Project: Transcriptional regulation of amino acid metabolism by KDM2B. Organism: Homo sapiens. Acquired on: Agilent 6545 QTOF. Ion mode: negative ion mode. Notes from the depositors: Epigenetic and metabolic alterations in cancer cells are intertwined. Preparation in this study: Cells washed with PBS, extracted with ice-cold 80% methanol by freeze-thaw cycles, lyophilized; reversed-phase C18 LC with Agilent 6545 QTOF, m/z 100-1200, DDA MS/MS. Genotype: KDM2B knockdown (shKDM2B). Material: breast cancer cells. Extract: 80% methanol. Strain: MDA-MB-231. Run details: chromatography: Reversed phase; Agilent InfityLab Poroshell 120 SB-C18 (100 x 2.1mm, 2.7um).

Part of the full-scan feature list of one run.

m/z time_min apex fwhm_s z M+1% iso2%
619.1543 1.93 1.4e5 4 - - -
641.1375 1.93 8.3e4 3 - - -
211.9959 1.93 6.8e4 8 - - -
234.0597 1.93 6.1e4 6 - - -
593.0420 1.93 4.7e4 6 - - -
427.0251 1.93 4.3e4 8 - - -
381.9431 1.93 4.3e4 6 - - -
127.0001 1.93 3.9e4 4 - - -
142.0497 1.93 3.8e4 27 - - -
235.0625 1.93 3.6e4 9 - - -
295.0339 1.94 3.2e5 5 - - -
337.0186 1.94 2.5e5 6 - - -
176.0361 1.94 2.5e5 18 - - -
441.1135 1.94 2.4e5 5 - - -
347.0472 1.94 2.2e5 6 - - -
482.9620 1.94 2.0e5 56 1 20 -
126.0187 1.94 2.0e5 5 - - -
357.0023 1.94 1.4e5 6 - - -
197.0252 1.94 1.4e5 8 1 19 -
581.1086 1.94 1.4e5 4 - - -
84.9496 1.94 1.3e5 8 - - -
231.0300 1.94 1.2e5 5 - - -
657.0136 1.94 1.1e5 6 - - -
327.9607 1.94 1.0e5 6 - - -
399.0185 1.94 9.1e4 4 - - -
421.1037 1.94 8.4e4 6 - - -
419.1306 1.94 8.3e4 4 - - -
190.0170 1.94 7.2e4 14 - - -
488.0437 1.94 6.6e4 5 - - -
446.0588 1.94 6.2e4 3 - - -
678.9959 1.94 6.0e4 6 - - -
163.0046 1.94 5.8e4 14 - - -
244.1298 1.94 5.6e4 3 - - -
308.0989 1.94 5.6e4 6 - - -
498.0723 1.94 4.8e4 5 - - -
358.1258 1.94 4.8e4 3 - - -
250.0188 1.94 4.7e4 7 - - -
218.0662 1.94 4.4e4 4 - - -
542.0457 1.94 4.2e4 8 - - -
592.1381 1.94 3.6e4 3 - - -
174.0395 1.95 3.6e5 5 - - -
440.0392 1.95 1.7e5 4 - - -
253.9076 1.95 1.1e5 5 - - -
242.0278 1.95 1.0e5 5 - - -
687.9428 1.95 8.7e4 5 1 46 -
268.9635 1.95 8.5e4 6 - - -
439.0320 1.95 7.4e4 3 - - -
377.0361 1.95 7.2e4 5 - - -
196.8106 1.95 5.3e4 8 - - -
359.1571 1.95 5.0e4 4 - - -
82.0283 1.95 4.5e4 5 - - -
263.0705 1.95 4.3e4 5 - - -
568.9175 1.95 4.0e4 18 - - -
355.9951 1.95 3.7e4 5 - - -
175.0407 1.96 3.2e5 21 - - -
201.8014 1.96 2.4e5 8 - - -
133.0495 1.96 1.5e5 4 - - -
227.9595 1.96 1.3e5 8 - - -
137.0341 1.96 1.2e5 4 - - -
98.9476 1.96 1.1e5 20 - - -
205.0515 1.96 9.3e4 8 - - -
201.9668 1.96 8.8e4 8 - - -
289.8801 1.96 7.8e4 8 - - -
348.9717 1.96 5.2e4 5 - - -
341.0301 1.96 4.6e4 5 - - -
543.9659 1.96 4.5e4 10 - - -
352.0007 1.96 4.0e4 4 - - -
312.9975 1.96 3.8e4 5 - - -
111.0074 1.97 1.5e5 6 - - -
186.9964 1.97 1.3e5 7 - - -
213.0122 1.97 9.8e4 6 - - -
255.9046 1.97 5.9e4 7 - - -
193.0153 1.97 5.1e4 18 - - -
504.9434 1.97 3.8e4 9 - - -
85.0280 1.98 1.2e5 4 - - -
522.9501 1.98 8.9e4 6 - - -
272.9579 1.98 8.0e4 8 - - -
200.8046 1.98 3.9e4 6 - - -
193.8145 1.99 1.5e5 7 - - -
273.9658 1.99 1.2e5 9 - - -
404.0954 1.99 8.8e4 4 - - -
466.0510 1.99 7.5e4 9 - - -
595.0955 1.99 5.7e4 6 - - -
294.8680 1.99 5.3e4 7 - - -
295.9472 1.99 4.2e4 3 - - -
289.0582 1.99 4.1e4 6 - - -
154.9269 2.00 1.5e5 6 - - -
264.0102 2.00 1.4e5 9 - - -
311.0866 2.00 8.2e4 3 - - -
243.9525 2.00 6.1e4 3 - - -
338.9884 2.00 5.9e4 14 - - -
520.0650 2.00 4.0e4 9 - - -
116.0339 2.01 2.0e5 11 - - -
258.1822 2.02 2.1e5 4 1 16 -
146.9373 2.02 1.3e5 5 - - -
295.0934 2.02 1.2e5 3 - - -
321.0761 2.02 7.2e4 6 - - -
136.9084 2.02 4.9e4 6 - - -
258.9157 2.02 4.4e4 6 - - -
368.1439 2.02 3.8e4 3 - - -
378.0981 2.03 1.3e5 5 - - -
180.8987 2.03 1.1e5 7 - - -
285.1065 2.03 8.1e4 4 - - -
253.0961 2.03 7.0e4 4 - - -
112.0390 2.03 6.7e4 50 - - -
187.1080 2.03 4.7e4 4 - - -
315.0958 2.03 3.9e4 4 - - -
485.1021 2.03 3.8e4 4 - - -
281.1144 2.03 3.7e4 4 - - -
346.0559 2.04 7.6e4 5 - - -
274.1771 2.04 3.8e4 5 - - -
655.1090 2.06 3.4e5 6 1 26 10
585.0231 2.06 1.0e5 6 2 60 -
731.1030 2.06 9.7e4 6 1 23 -
600.1727 2.06 6.7e4 6 1 27 -
569.5580 2.06 6.5e4 6 - - -
150.9471 2.06 5.4e4 3 - - -
639.1027 2.06 4.3e4 3 - - -
633.6292 2.06 4.1e4 4 - - -
939.2026 2.06 3.8e4 3 2 88 -
703.0384 2.06 3.6e4 4 - - -
246.0147 2.07 3.5e5 6 1 8 -
338.0671 2.07 3.3e5 6 - - -
709.1210 2.07 2.6e5 6 1 31 16
917.2217 2.07 2.3e5 4 2 86 -
665.0656 2.07 1.8e5 6 1 28 29
210.0374 2.07 1.6e5 6 - - -
649.0997 2.07 1.4e5 6 1 32 -
304.0610 2.07 7.6e4 5 - - -
328.0583 2.07 6.7e4 7 - - -
287.9812 2.07 6.1e4 5 - - -
864.6431 2.07 6.0e4 4 2 64 -
701.0409 2.07 5.1e4 5 - - -
637.5995 2.07 4.7e4 4 2 105 -
627.1404 2.07 3.7e4 4 - - -
377.1204 2.08 2.5e5 4 - - -
170.0448 2.08 2.4e5 6 - - -
322.0716 2.08 1.8e5 5 - - -
286.0334 2.08 1.1e5 6 - - -
928.2111 2.08 1.1e5 4 2 72 -
399.0996 2.08 9.9e4 7 1 26 -
102.0547 2.08 9.9e4 5 - - -
397.0918 2.08 8.7e4 4 - - -
219.0800 2.08 8.3e4 4 - - -
292.0481 2.08 7.2e4 6 - - -
354.0614 2.08 6.8e4 6 - - -
203.1028 2.08 5.1e4 4 - - -
182.9904 2.09 9.4e4 6 - - -
277.0861 2.09 7.8e4 5 - - -
267.9971 2.09 4.9e4 6 - - -
664.0565 2.09 4.8e4 6 - - -
272.0180 2.09 3.7e4 6 - - -
147.0286 2.10 1.4e5 6 - - -
276.0158 2.10 3.8e4 4 - - -
340.0581 2.10 3.6e4 4 - - -
359.0729 2.12 1.4e5 4 - - -
452.0992 2.12 1.0e5 4 - - -
360.1418 2.12 7.6e4 4 - - -
391.1126 2.12 6.8e4 4 1 31 -
293.0816 2.12 6.2e4 6 - - -
319.0787 2.13 2.9e5 6 - - -
111.0185 2.13 2.4e5 6 - - -
357.0550 2.13 2.1e5 5 - - -
341.0386 2.13 1.8e5 5 - - -
299.0373 2.13 1.7e5 5 - - -
300.0256 2.13 1.2e5 5 1 18 -
316.0416 2.13 8.2e4 7 1 17 -
372.1051 2.13 8.0e4 4 - - -
333.0934 2.13 7.7e4 4 - - -
311.0501 2.13 7.7e4 6 - - -
264.0278 2.13 6.8e4 6 - - -
451.0363 2.13 6.8e4 4 - - -
230.0663 2.13 5.1e4 4 - - -
739.9750 2.13 4.3e4 6 1 49 -
196.0605 2.14 3.6e5 4 1 12 -
216.0424 2.14 3.3e5 4 - - -
226.0718 2.14 2.9e5 4 - - -
325.9969 2.14 1.4e5 6 - - -
212.0556 2.14 1.3e5 4 - - -
346.1261 2.14 1.3e5 4 - - -
327.0238 2.14 1.2e5 4 - - -
218.0395 2.14 1.1e5 4 - - -
150.0548 2.14 1.0e5 4 - - -
110.0234 2.14 8.7e4 5 - - -
228.0873 2.14 8.3e4 3 - - -
265.0498 2.14 7.8e4 5 - - -
245.0777 2.14 6.2e4 5 - - -
461.0653 2.14 6.2e4 5 1 24 -
441.0805 2.14 6.0e4 4 - - -
200.0557 2.14 4.8e4 6 - - -
176.0240 2.15 1.5e5 5 - - -
278.0432 2.15 8.4e4 4 - - -
253.9989 2.15 5.3e4 5 - - -
269.0587 2.15 5.1e4 5 - - -
310.0251 2.15 3.7e4 5 - - -
88.0025 2.16 5.5e4 36 - - -
400.0028 2.16 3.9e4 4 - - -
247.0390 2.18 1.6e5 4 - - -
187.1079 2.18 1.0e5 4 - - -
418.0408 2.18 6.6e4 5 - - -
457.1019 2.18 6.5e4 5 1 23 -
99.0073 2.19 2.9e5 6 - - -
330.0354 2.19 2.9e5 4 - - -
185.0059 2.19 2.6e5 5 - - -
332.0321 2.19 1.1e5 4 - - -
132.9450 2.19 1.1e5 57 - - -
144.0337 2.19 7.5e4 3 - - -
257.0281 2.19 7.3e4 4 - - -
236.9778 2.19 5.5e4 4 - - -
214.9958 2.19 4.9e4 5 - - -
216.9434 2.20 6.3e4 4 - - -
380.0930 2.20 4.7e4 9 - - -
235.0754 2.20 4.7e4 3 - - -
388.1257 2.20 4.4e4 7 1 19 -
251.0708 2.20 3.9e4 5 - - -
277.8606 2.21 1.7e5 3 - - -
279.8581 2.21 1.4e5 5 - - -
281.8547 2.21 4.7e4 4 - - -
258.1458 2.22 1.0e5 3 - - -
272.8725 2.22 7.1e4 5 - - -
274.8694 2.22 4.6e4 4 - - -
245.1140 2.23 3.5e5 5 - - -
246.0174 2.23 3.3e5 5 - - -
378.0962 2.23 1.4e5 9 - - -
584.1400 2.23 1.2e5 10 - - -
178.9995 2.23 1.1e5 102 - - -
261.0276 2.23 1.1e5 7 - - -
288.1198 2.23 6.5e4 5 - - -
308.8491 2.23 4.7e4 4 - - -
310.8460 2.23 4.7e4 6 - - -
325.0650 2.23 4.6e4 5 - - -
219.0314 2.23 4.0e4 12 - - -
144.0293 2.24 8.4e4 3 - - -
198.8075 2.24 4.9e4 7 - - -
219.9306 2.24 3.8e4 10 - - -
285.0732 2.24 3.7e4 5 - - -
102.9553 2.26 3.6e5 37 - - -
94.9236 2.26 2.2e5 37 - - -
118.0497 2.26 1.2e5 33 - - -
207.8360 2.27 2.3e5 5 - - -
205.8390 2.27 2.3e5 5 - - -
193.8146 2.27 1.1e5 7 - - -
209.8332 2.27 8.0e4 5 - - -
225.8969 2.27 7.3e4 8 - - -
206.0473 2.27 4.5e4 47 - - -
521.9840 2.28 3.5e5 111 1 12 -
201.8014 2.28 2.3e5 7 - - -
235.9260 2.28 2.1e5 10 - - -
180.8986 2.28 1.6e5 9 - - -
221.8509 2.28 1.0e5 3 - - -
231.1349 2.28 1.0e5 4 1 12 -
223.8483 2.28 9.6e4 5 1 14 -
215.8677 2.28 7.6e4 6 - - -
178.0156 2.28 7.4e4 47 - - -
136.9084 2.28 7.1e4 9 - - -
213.8884 2.28 6.7e4 6 - - -
182.8957 2.28 5.6e4 9 - - -
192.9282 2.28 5.0e4 5 - - -
258.9156 2.28 4.5e4 10 - - -
217.8647 2.28 4.4e4 6 - - -
125.8718 2.28 4.0e4 6 - - -
92.9266 2.29 3.3e5 37 - - -
173.0922 2.29 1.3e5 3 - - -
342.0743 2.33 3.1e5 4 - - -
217.1186 2.33 8.1e4 4 - - -
418.0710 2.33 4.5e4 5 - - -
386.0957 2.33 2.8e5 5 2 29 -
795.1797 2.33 1.3e5 4 1 30 12
336.0874 2.33 8.9e4 7 1 16 -
173.0056 2.33 8.7e4 10 - - -
229.0823 2.33 7.2e4 5 - - -
275.0099 2.33 5.9e4 8 - - -
248.0234 2.33 4.0e4 19 - - -
257.0781 2.34 2.9e5 5 - - -
513.0978 2.34 1.4e5 5 1 23 8
361.1065 2.34 1.1e5 5 1 16 59
267.9854 2.34 5.9e4 7 - - -
198.0740 2.36 1.8e5 6 1 8 -
164.9559 2.36 1.3e5 28 - - -
190.0012 2.36 1.1e5 4 - - -
406.1043 2.36 8.0e4 5 1 21 -
98.9476 2.36 7.9e4 6 - - -
166.0267 2.36 5.2e4 4 - - -
360.0992 2.36 4.5e4 5 - - -
123.0075 2.36 4.0e4 382 - - -
203.0339 2.36 3.7e4 5 - - -
258.1458 2.37 2.9e5 5 1 11 -
265.9887 2.37 1.7e5 7 - - -
161.0252 2.37 1.5e5 6 - - -
164.8349 2.37 8.3e4 5 - - -
218.0303 2.37 4.9e4 4 - - -
255.9597 2.37 4.4e4 6 - - -
160.0288 2.37 4.0e4 20 - - -
120.0143 2.37 3.9e4 4 - - -
160.8408 2.38 2.5e5 74 1 4 103
290.9292 2.38 1.1e5 6 1 7 89
689.9967 2.38 6.5e4 6 - - -
284.0258 2.38 4.5e4 7 - - -
260.0455 2.38 4.3e4 6 - - -
231.0983 2.39 1.4e5 5 1 9 -
162.9854 2.39 6.6e4 6 - - -
309.1093 2.41 2.6e5 4 1 15 2
451.1023 2.42 1.4e5 4 1 19 4
321.0489 2.42 1.2e5 3 - - -
481.0919 2.42 6.3e4 4 1 18 -
219.0801 2.42 5.0e4 3 - - -
443.0702 2.42 3.8e4 4 1 16 -
441.0740 2.43 1.0e5 4 - - -
215.8678 2.44 6.8e4 4 - - -
136.9084 2.44 6.4e4 6 - - -
235.9261 2.45 2.1e5 7 - - -
146.9374 2.45 2.0e5 5 - - -
201.8014 2.45 1.6e5 5 - - -
205.8391 2.45 1.6e5 3 - - -
225.8970 2.45 6.1e4 5 - - -
209.8333 2.45 5.3e4 3 - - -
223.8484 2.45 4.7e4 2 - - -
213.8885 2.45 3.9e4 3 - - -
198.8075 2.45 3.7e4 5 - - -
193.8146 2.46 8.1e4 5 - - -
262.1294 2.46 4.7e4 3 - - -
236.0784 2.47 4.1e4 3 - - -
144.0338 2.49 1.1e5 35 - - -
174.0444 2.50 9.3e4 63 - - -
292.0431 2.50 4.4e4 6 - - -
265.9885 2.51 2.2e5 7 - - -
161.0252 2.51 1.7e5 4 - - -
147.0096 2.51 1.4e5 4 - - -
290.9292 2.51 1.2e5 6 1 7 92
219.0269 2.51 9.9e4 4 - - -
172.0606 2.51 7.7e4 4 - - -
98.9476 2.51 7.5e4 6 - - -
284.0256 2.51 7.0e4 7 - - -
689.9968 2.51 6.9e4 6 1 33 8
217.0344 2.51 6.2e4 5 - - -
188.0449 2.51 6.0e4 5 - - -
255.9597 2.51 5.2e4 6 - - -
353.0781 2.51 3.7e4 6 - - -
305.0200 2.51 3.7e4 4 - - -
176.0362 2.52 2.7e5 129 - - -
361.1065 2.52 1.7e5 5 1 15 56
406.1043 2.52 1.4e5 5 1 15 -
190.0013 2.52 1.4e5 4 - - -
146.0254 2.52 1.1e5 139 - - -
162.9854 2.52 7.6e4 8 - - -
295.0424 2.52 7.3e4 5 - - -
173.0447 2.52 7.2e4 3 - - -
260.0455 2.52 7.2e4 5 - - -
267.9855 2.52 6.5e4 6 - - -
160.0970 2.52 6.3e4 4 - - -
491.1931 2.52 5.9e4 4 1 21 -
360.0987 2.52 4.9e4 3 - - -
203.0337 2.52 4.5e4 5 - - -
433.1943 2.52 3.9e4 5 - - -
202.0375 2.52 3.8e4 5 - - -
365.1026 2.52 3.7e4 5 1 24 12
120.0143 2.52 3.7e4 9 - - -
198.0741 2.53 2.0e5 6 - - -
162.0412 2.53 1.8e5 3 - - -
200.0557 2.53 5.5e4 4 - - -
251.1038 2.54 1.5e5 4 - - -
199.0716 2.54 1.0e5 4 - - -
275.0099 2.54 6.2e4 9 - - -
344.0055 2.54 3.9e4 8 - - -
263.0708 2.55 6.5e4 5 - - -
321.0151 2.55 5.5e4 8 1 12 -
196.0722 2.56 2.8e5 4 - - -
158.0132 2.56 1.3e5 131 - - -
207.0313 2.56 1.1e5 78 - - -
453.0762 2.56 7.9e4 5 1 19 7
205.0515 2.56 7.7e4 61 - - -
193.0154 2.56 4.6e4 18 - - -
278.0175 2.56 4.4e4 10 - - -
249.0912 2.56 4.1e4 5 - - -
190.0711 2.57 3.8e5 4 - - -
360.1418 2.57 4.7e4 4 - - -
173.0058 2.58 8.1e4 11 - - -
106.0212 2.58 5.1e4 77 - - -
219.0315 2.58 3.7e4 16 - - -
189.0204 2.59 1.7e5 66 - - -
305.0453 2.61 2.9e5 7 - - -
740.1870 2.61 4.9e4 5 1 34 24
201.8014 2.63 2.2e5 72 - - -
237.0878 2.63 6.8e4 4 - - -
193.8147 2.64 1.1e5 72 - - -
133.0494 2.65 2.4e5 5 - - -
217.8648 2.65 5.8e4 71 - - -
579.0283 2.66 2.5e5 85 1 20 7
125.8718 2.66 4.7e4 65 - - -
207.8360 2.68 2.8e5 62 - - -
180.8987 2.68 1.9e5 72 - - -
209.8333 2.68 8.8e4 63 - - -
182.8957 2.68 6.9e4 72 - - -
170.8697 2.68 6.6e4 90 1 7 68
126.8797 2.68 4.6e4 78 - - -
196.8106 2.68 4.3e4 72 - - -
332.1469 2.68 4.0e4 5 1 14 -
205.8391 2.69 2.9e5 64 - - -
277.0862 2.69 2.1e5 4 1 12 5
98.0233 2.69 1.7e5 9 - - -
